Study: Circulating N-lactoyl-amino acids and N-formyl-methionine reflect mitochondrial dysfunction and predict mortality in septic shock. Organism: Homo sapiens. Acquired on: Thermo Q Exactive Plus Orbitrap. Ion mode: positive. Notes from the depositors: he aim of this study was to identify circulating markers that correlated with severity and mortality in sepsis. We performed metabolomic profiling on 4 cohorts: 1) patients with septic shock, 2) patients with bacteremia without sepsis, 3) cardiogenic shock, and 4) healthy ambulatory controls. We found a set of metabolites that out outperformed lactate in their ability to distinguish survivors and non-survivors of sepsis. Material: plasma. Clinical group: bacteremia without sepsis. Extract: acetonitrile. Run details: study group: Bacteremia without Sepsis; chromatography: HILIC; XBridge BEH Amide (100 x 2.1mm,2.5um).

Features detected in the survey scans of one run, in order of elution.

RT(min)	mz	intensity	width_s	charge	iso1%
2.28	86.096	2.2e5	6	-	-
2.28	567.324	2.1e5	28	-	-
2.28	497.381	1.4e5	10	-	-
2.28	130.086	1.4e5	17	-	-
2.28	552.377	1.2e5	15	1	40
2.28	496.280	1.2e5	7	-	-
2.28	522.314	1.1e5	27	-	-
2.28	438.297	9.9e4	11	-	-
2.28	496.718	6.4e4	15	-	-
2.28	279.159	6.4e4	84	-	-
2.28	327.008	5.8e4	17	-	-
2.28	565.310	5.6e4	11	-	-
2.28	484.331	5.5e4	25	-	-
2.28	115.050	4.9e4	28	-	-
2.28	532.338	4.6e4	8	-	-
2.28	583.427	4.4e4	27	-	-
2.28	604.408	4.3e4	22	-	-
2.28	123.092	4.1e4	16	-	-
2.28	130.587	3.8e4	27	-	-
2.28	149.071	3.8e4	23	-	-
2.30	177.066	4.5e5	15	-	-
2.30	153.060	1.8e5	16	-	-
2.30	504.308	1.5e5	24	1	39
2.30	529.312	1.5e5	24	-	-
2.30	200.996	9.8e4	51	-	-
2.30	990.659	6.2e4	15	-	-
2.30	496.216	4.6e4	6	-	-
2.32	183.113	4.8e5	12	1	11
2.32	108.044	9.3e4	16	-	-
2.32	504.344	8.0e4	7	-	-
2.32	314.147	7.3e4	52	-	-
2.32	510.392	6.0e4	19	-	-
2.32	400.103	4.2e4	17	-	-
2.32	92.049	3.9e4	10	-	-
2.34	154.050	8.6e5	12	1	9
2.34	169.097	3.5e5	21	1	11
2.34	558.295	2.2e5	13	1	48
2.34	86.096	1.9e5	12	-	-
2.34	520.380	1.2e5	25	-	-
2.34	564.306	1.1e5	30	-	-
2.34	191.022	9.7e4	9	-	-
2.34	540.305	7.8e4	13	-	-
2.34	228.232	6.7e4	16	-	-
2.34	997.623	5.2e4	15	-	-
2.34	124.076	4.9e4	15	-	-
2.34	520.287	4.9e4	7	-	-
2.34	240.159	4.7e4	15	-	-
2.34	157.097	3.2e4	34	-	-
2.36	454.292	8.4e5	25	1	25
2.36	528.309	4.8e5	24	-	-
2.36	317.251	4.3e5	29	-	-
2.36	992.675	4.1e5	18	1	39
2.36	104.107	3.9e5	32	-	-
2.36	508.376	3.6e5	28	1	33
2.36	578.392	3.6e5	28	1	30
2.36	102.091	3.5e5	6	-	-
2.36	88.076	3.1e5	10	-	-
2.36	516.305	2.8e5	16	1	28
2.36	481.312	2.4e5	28	-	-
2.36	500.276	1.8e5	25	1	30
2.36	329.251	1.6e5	28	-	-
2.36	989.655	1.4e5	17	-	-
2.36	160.097	1.1e5	11	-	-
2.36	530.323	1.0e5	22	-	-
2.36	548.275	9.8e4	15	1	33
2.36	524.276	9.5e4	18	-	-
2.36	241.093	9.5e4	13	-	-
2.36	490.291	8.2e4	15	-	-
2.36	259.176	8.1e4	12	-	-
2.36	532.280	8.1e4	7	-	-
2.36	765.988	7.7e4	7	-	-
2.36	197.001	7.3e4	29	-	-
2.36	470.315	7.2e4	22	-	-
2.36	162.055	6.8e4	23	-	-
2.36	213.160	4.6e4	23	-	-
2.36	124.334	4.4e4	25	-	-
2.36	178.069	4.0e4	13	-	-
2.36	103.039	3.9e4	17	-	-
2.36	187.126	3.6e4	22	-	-
2.36	576.376	3.5e4	12	-	-
2.36	223.105	3.3e4	12	-	-
2.38	74.096	4.5e5	10	-	-
2.38	114.091	4.4e5	5	-	-
2.38	137.043	1.4e5	12	-	-
2.38	104.992	1.2e5	40	-	-
2.38	476.276	1.1e5	30	-	-
2.38	495.972	8.2e4	21	-	-
2.38	122.096	6.1e4	54	-	-
2.38	151.061	4.6e4	10	-	-
2.38	649.052	4.5e4	11	-	-
2.38	95.085	4.0e4	16	-	-
2.38	117.102	3.6e4	18	-	-
2.38	777.692	3.5e4	15	-	-
2.38	257.303	3.4e4	10	-	-
2.40	972.350	2.5e5	5	-	-
2.40	81.045	1.4e5	79	-	-
2.40	134.081	8.2e4	8	-	-
2.40	112.050	8.0e4	26	-	-
2.40	974.365	8.0e4	5	-	-
2.40	274.183	7.7e4	23	-	-
2.40	243.134	6.7e4	46	-	-
2.40	496.465	6.2e4	23	-	-
2.40	95.024	5.9e4	17	-	-
2.40	235.173	5.2e4	11	-	-
2.40	178.086	3.3e4	8	-	-
2.42	950.369	5.0e5	7	1	48
2.42	122.081	2.5e5	18	-	-
2.42	337.142	1.2e5	12	-	-
2.42	607.096	9.6e4	7	-	-
2.42	948.354	6.2e4	6	-	-
2.42	480.017	5.0e4	6	-	-
2.42	106.086	3.6e4	6	-	-
2.42	194.081	3.4e4	14	-	-
2.44	482.360	7.5e5	19	1	30
2.44	132.988	6.7e5	4	-	-
2.44	338.232	4.6e5	29	-	-
2.44	574.317	2.1e5	10	1	31
2.44	452.277	1.6e5	30	1	24
2.44	129.066	1.4e5	11	-	-
2.44	956.323	9.9e4	6	-	-
2.44	177.112	9.0e4	17	-	-
2.44	492.308	8.4e4	18	-	-
2.44	148.097	7.8e4	10	-	-
2.44	108.067	7.8e4	5	-	-
2.44	414.321	7.6e4	30	-	-
2.44	934.336	5.8e4	6	-	-
2.44	230.084	5.0e4	11	-	-
2.44	364.142	4.5e4	7	-	-
2.44	142.086	4.4e4	58	-	-
2.44	167.154	3.4e4	14	-	-
2.46	145.097	4.6e5	11	1	6
2.46	109.032	1.7e5	7	-	-
2.46	119.060	1.7e5	5	-	-
2.46	128.071	1.3e5	11	-	-
2.46	101.005	1.1e5	5	-	-
2.46	97.010	7.1e4	5	-	-
2.46	908.322	6.8e4	12	-	-
2.46	318.254	5.1e4	35	-	-
2.48	101.017	2.3e5	5	-	-
2.48	658.286	8.1e4	29	-	-
2.48	167.079	7.7e4	8	-	-
2.48	414.212	7.2e4	7	-	-
2.48	539.354	5.6e4	25	-	-
2.48	357.246	3.9e4	35	-	-
2.50	80.049	4.7e5	8	-	-
2.50	384.275	1.6e5	32	1	27
2.50	412.305	1.3e5	24	-	-
2.50	339.236	1.1e5	20	-	-
2.50	132.986	7.3e4	8	-	-
2.50	932.321	6.1e4	9	-	-
2.50	114.007	5.9e4	5	-	-
2.50	466.292	5.6e4	16	-	-
2.50	249.044	5.2e4	26	-	-
2.50	82.053	5.2e4	84	-	-
2.50	522.224	4.1e4	7	-	-
2.50	168.065	3.4e4	18	-	-
2.52	118.086	7.6e5	25	-	-
2.52	113.757	2.0e5	31	-	-
2.52	112.039	1.6e5	20	-	-
2.52	388.306	1.6e5	24	-	-
2.52	134.984	1.5e5	12	-	-
2.52	456.999	1.5e5	29	-	-
2.52	120.068	1.3e5	18	-	-
2.52	228.069	9.6e4	13	-	-
2.52	100.021	9.5e4	13	-	-
2.52	180.059	8.7e4	28	-	-
2.52	239.060	7.6e4	27	-	-
2.52	95.060	6.7e4	32	-	-
2.52	155.044	6.6e4	28	-	-
2.52	392.287	6.6e4	48	-	-
2.52	85.010	6.5e4	7	-	-
2.52	106.052	4.9e4	29	-	-
2.52	193.054	3.8e4	26	-	-
2.54	223.065	7.2e5	28	1	9
2.54	514.093	4.8e5	29	-	-
2.54	166.043	4.8e5	28	-	-
2.54	139.032	3.2e5	28	-	-
2.54	386.290	3.2e5	33	1	24
2.54	119.060	2.6e5	19	-	-
2.54	178.043	2.6e5	27	-	-
2.54	150.058	2.6e5	4	-	-
2.54	96.056	2.2e5	29	-	-
2.54	96.044	2.1e5	8	-	-
2.54	101.006	2.1e5	19	-	-
2.54	356.242	1.9e5	38	-	-
2.54	141.048	1.8e5	29	-	-
2.54	206.038	1.7e5	27	-	-
2.54	195.070	1.7e5	28	-	-
2.54	126.037	1.1e5	16	-	-
2.54	455.372	9.4e4	15	-	-
2.54	161.082	8.8e4	27	-	-
2.54	196.054	6.8e4	25	-	-
2.54	284.139	6.8e4	17	-	-
2.54	101.117	6.0e4	12	-	-
2.54	360.100	5.9e4	23	-	-
2.54	140.045	5.8e4	27	-	-
2.54	382.259	5.2e4	33	-	-
2.54	179.064	5.2e4	19	-	-
2.54	110.006	5.1e4	29	-	-
2.54	259.111	4.0e4	18	-	-
2.54	133.988	4.0e4	18	-	-
2.54	88.022	3.8e4	53	-	-
2.54	113.883	3.6e4	11	-	-
2.54	102.128	3.3e4	15	-	-
2.54	121.075	3.2e4	7	-	-
2.56	302.232	2.6e5	21	-	-
2.56	107.060	2.6e5	12	-	-
2.56	152.016	2.1e5	27	-	-
2.56	97.011	1.7e5	18	-	-
2.56	336.217	1.2e5	21	-	-
2.56	457.006	9.8e4	8	-	-
2.56	163.032	5.5e4	26	-	-
2.56	134.071	5.3e4	14	-	-
2.56	126.001	4.9e4	16	-	-
2.56	471.034	4.7e4	27	-	-
2.56	300.142	3.3e4	32	-	-
2.58	74.096	5.3e5	7	-	-
2.58	83.060	1.8e5	114	-	-
2.58	455.108	9.1e4	27	-	-
2.58	454.892	6.7e4	13	-	-
2.58	462.201	6.5e4	35	-	-
2.58	149.000	6.5e4	9	-	-
2.58	251.060	5.9e4	27	-	-
2.58	139.008	4.9e4	16	-	-
2.58	84.056	4.9e4	28	-	-
2.58	157.019	4.1e4	25	-	-
2.58	100.009	4.0e4	19	-	-
2.60	455.080	4.5e5	28	-	-
2.60	102.066	4.3e5	11	-	-
2.60	108.068	1.6e5	12	-	-
2.60	455.360	1.4e5	18	-	-
2.60	85.040	1.1e5	15	-	-
2.60	455.127	9.0e4	18	-	-
2.60	210.033	8.2e4	13	-	-
2.60	457.076	7.6e4	28	-	-
2.60	206.067	6.4e4	77	-	-
2.60	140.016	6.2e4	27	-	-
2.60	297.056	5.9e4	23	-	-
2.60	167.027	5.4e4	26	-	-
2.60	207.022	5.0e4	27	-	-
2.60	133.063	4.8e4	9	-	-
2.60	172.072	4.7e4	47	-	-
2.60	190.085	4.4e4	26	-	-
2.60	114.256	4.4e4	27	-	-
2.60	88.112	4.0e4	38	-	-
2.60	389.309	3.8e4	19	-	-
2.62	540.366	1.6e5	28	-	-
2.62	460.378	7.5e4	11	-	-
2.62	155.154	7.0e4	20	-	-
2.62	157.030	5.5e4	26	-	-
2.62	156.022	5.4e4	28	-	-
2.62	113.017	5.0e4	26	-	-
2.62	303.236	4.9e4	16	-	-
2.62	113.029	3.8e4	23	-	-
2.62	174.112	3.7e4	13	-	-
2.64	100.050	2.7e5	22	-	-
2.64	85.028	1.3e5	6	-	-
2.64	124.050	1.3e5	15	-	-
2.64	323.075	1.1e5	28	-	-
2.64	323.036	1.1e5	29	-	-
2.64	323.040	9.7e4	8	-	-
2.64	449.789	7.3e4	19	-	-
2.64	122.006	6.2e4	18	-	-
2.64	132.048	6.1e4	13	-	-
2.64	109.076	4.5e4	28	-	-
2.64	224.049	4.4e4	19	-	-
2.64	534.317	4.4e4	13	-	-
2.64	163.133	3.9e4	49	-	-
2.64	184.017	3.6e4	13	-	-
2.64	99.014	3.6e4	28	-	-
2.64	120.064	3.5e4	13	-	-
2.66	150.058	9.0e5	12	1	7
2.66	455.064	8.6e5	28	1	18
2.66	459.027	8.4e5	29	1	18
2.66	74.096	6.1e5	7	1	6
2.66	147.004	5.7e5	26	1	5
2.66	80.049	4.4e5	14	-	-
2.66	124.021	3.6e5	28	-	-
2.66	151.032	1.6e5	28	-	-
2.66	172.040	1.4e5	11	-	-
2.66	140.082	9.5e4	26	-	-
2.66	90.037	8.4e4	13	-	-
2.66	208.054	5.5e4	23	-	-
2.66	101.117	5.4e4	5	-	-
2.66	221.158	5.3e4	7	-	-
2.66	179.027	5.2e4	15	-	-
2.66	167.047	4.8e4	26	-	-
2.66	268.058	4.8e4	21	-	-
2.66	195.116	4.5e4	5	-	-
2.66	211.119	4.3e4	11	-	-
2.66	113.883	3.9e4	18	-	-
2.66	139.050	3.8e4	28	-	-
2.66	108.048	3.6e4	11	-	-
2.68	112.021	2.3e5	28	-	-
2.68	197.038	7.9e4	26	-	-
2.68	218.139	5.1e4	21	-	-
2.68	454.384	3.4e4	15	-	-
2.70	300.217	3.0e5	19	-	-
2.70	195.022	1.1e5	27	-	-
2.70	221.049	5.9e4	27	-	-
2.70	229.143	4.8e4	20	-	-
2.70	93.045	4.0e4	21	-	-
2.70	117.102	3.6e4	31	-	-
2.72	293.242	2.8e5	22	-	-
2.72	267.055	2.5e5	27	-	-
2.72	291.219	1.2e5	21	-	-
2.72	142.061	9.2e4	6	-	-
2.74	289.220	4.8e5	20	-	-
2.74	167.093	2.7e5	12	1	15
2.74	252.043	2.1e5	28	-	-
2.74	295.050	1.5e5	27	-	-
2.74	455.099	1.3e5	28	-	-
2.74	326.055	1.1e5	27	-	-
2.74	100.021	1.0e5	7	-	-
2.74	585.260	6.9e4	19	-	-
2.74	181.043	6.1e4	26	-	-
2.74	282.120	4.6e4	11	-	-
2.74	105.045	4.0e4	28	-	-
2.76	122.081	2.7e5	6	-	-
2.76	360.274	1.7e5	26	-	-
2.76	128.028	1.1e5	28	-	-
2.76	330.227	8.0e4	21	-	-
2.76	133.992	8.0e4	26	-	-
2.76	301.220	5.4e4	20	-	-
2.76	158.081	5.3e4	12	-	-
2.76	177.066	4.9e4	18	-	-
2.76	213.160	4.4e4	33	-	-
2.76	159.113	3.5e4	47	-	-
2.78	128.082	2.8e5	11	-	-
2.78	142.061	1.7e5	8	-	-
2.78	97.040	6.7e4	88	-	-
2.78	168.011	6.5e4	29	-	-
2.78	185.038	4.5e4	28	-	-
2.80	74.096	4.5e5	6	-	-
2.80	296.065	1.3e5	28	-	-
2.80	245.095	1.2e5	12	-	-
2.80	786.655	4.8e4	11	-	-
2.80	126.001	4.1e4	11	-	-
2.80	122.027	3.8e4	9	-	-
2.82	271.165	6.1e5	18	1	15
2.82	311.205	5.3e5	26	1	12
2.82	358.259	4.9e5	26	1	20
2.82	114.091	4.9e5	41	-	-
2.82	538.348	1.8e5	12	-	-
2.82	235.119	1.6e5	11	-	-
2.82	455.362	1.6e5	8	-	-
2.82	256.300	1.5e5	85	-	-
2.82	112.039	1.5e5	9	-	-
2.82	85.028	1.4e5	12	-	-
2.82	108.068	1.3e5	6	-	-
2.82	120.068	1.2e5	8	-	-
2.82	457.006	1.1e5	12	-	-
2.82	148.000	1.1e5	26	-	-
2.82	409.032	9.9e4	12	-	-
2.82	449.796	6.3e4	8	-	-
2.82	460.378	5.9e4	11	-	-
2.82	789.618	5.9e4	18	-	-
2.82	147.976	5.7e4	27	-	-
2.82	101.117	5.7e4	11	-	-
2.82	148.039	4.8e4	23	-	-
2.82	212.103	4.8e4	14	-	-
2.82	148.984	4.5e4	32	-	-
2.82	217.107	4.4e4	36	-	-
2.82	290.222	4.4e4	19	-	-
2.82	525.374	4.1e4	7	-	-
2.82	179.027	4.0e4	7	-	-
2.82	147.055	3.9e4	33	-	-
2.82	130.050	3.5e4	27	-	-
2.82	97.065	3.5e4	15	-	-
2.82	173.071	3.2e4	15	-	-
2.84	500.095	5.0e5	14	1	23
2.84	515.085	3.3e5	29	1	23
2.84	454.707	1.4e5	9	-	-
2.84	262.955	1.3e5	29	-	-
2.84	290.229	1.0e5	19	-	-
2.84	510.319	1.0e5	17	-	-
2.84	172.097	6.8e4	32	-	-
2.84	162.066	6.2e4	31	-	-
2.84	248.168	5.3e4	9	-	-
2.84	294.244	4.6e4	15	-	-
2.84	600.281	4.5e4	8	-	-
2.84	167.074	4.2e4	13	-	-
2.84	124.039	4.1e4	29	-	-
2.84	780.553	3.9e4	24	-	-
2.84	72.807	3.9e4	18	-	-
2.84	146.081	3.6e4	15	-	-
2.84	253.047	3.6e4	22	-	-
2.84	86.006	3.4e4	25	-	-
2.84	324.147	3.3e4	16	-	-
2.86	576.111	1.4e5	14	-	-
2.86	137.046	1.1e5	11	-	-
2.86	100.021	9.8e4	8	-	-
2.86	172.000	7.5e4	16	-	-
2.86	312.155	5.9e4	18	-	-
2.86	454.900	5.6e4	9	3	49
2.86	128.071	5.5e4	24	-	-
2.86	477.214	4.4e4	16	-	-
2.86	103.448	4.0e4	12	-	-
2.86	432.310	3.8e4	15	-	-
2.86	499.072	3.8e4	7	-	-
